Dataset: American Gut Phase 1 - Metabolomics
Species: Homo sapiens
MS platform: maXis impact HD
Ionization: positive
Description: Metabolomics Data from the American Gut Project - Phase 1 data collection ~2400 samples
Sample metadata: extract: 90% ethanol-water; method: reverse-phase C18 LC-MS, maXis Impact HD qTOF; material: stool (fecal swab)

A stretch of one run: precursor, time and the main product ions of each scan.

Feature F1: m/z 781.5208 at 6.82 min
779.513(100)  781.520(11)

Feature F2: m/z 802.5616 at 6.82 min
89.059(7)  133.086(9)  177.112(4)  221.139(3)  255.232(100)  256.236(18)  387.311(3)  802.563(11)

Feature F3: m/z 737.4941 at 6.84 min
735.487(100)  737.494(11)

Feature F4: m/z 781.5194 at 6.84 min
779.514(100)  781.520(10)

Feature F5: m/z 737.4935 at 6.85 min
735.487(100)  737.493(10)

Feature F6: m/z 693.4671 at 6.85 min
691.461(100)  693.467(10)

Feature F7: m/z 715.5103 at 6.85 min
89.060(5)  133.086(8)  177.112(4)  255.232(100)  256.236(18)  257.237(2)  387.310(3)  713.504(13)

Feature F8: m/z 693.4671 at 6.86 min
691.461(100)  693.466(10)

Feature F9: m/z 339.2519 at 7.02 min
86.098(5)  190.062(2)  197.094(3)  219.208(3)  254.273(2)  258.239(2)  269.257(2)  295.181(2)  296.718(2)  321.294(4)  336.895(3)  337.254(11)  337.298(3)  339.252(100)

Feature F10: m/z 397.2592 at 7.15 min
113.063(8)  159.116(7)  161.133(8)  225.962(8)  264.813(5)  298.216(14)  301.255(17)  316.095(10)  319.270(7)  335.291(8)  358.150(9)  359.303(6)  377.160(8)  397.257(100)

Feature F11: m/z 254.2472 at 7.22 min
81.068(5)  85.060(6)  100.076(5)  113.096(5)  143.104(5)  181.161(5)  188.083(6)  212.241(5)  231.921(6)  239.152(7)  245.167(9)  254.249(100)

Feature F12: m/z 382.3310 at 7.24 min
81.065(66)  95.083(53)  98.058(40)  111.006(53)  121.104(49)  135.110(51)  150.142(100)  165.167(81)  171.106(47)  177.170(62)  193.158(49)  206.196(45)  213.128(66)  231.213(40)  287.220(43)  288.284(47)  294.775(85)  305.264(62)  305.297(72)  316.314(40)  318.221(40)  320.210(57)  322.310(92)  336.297(36)  363.270(53)  374.223(49)  379.364(34)
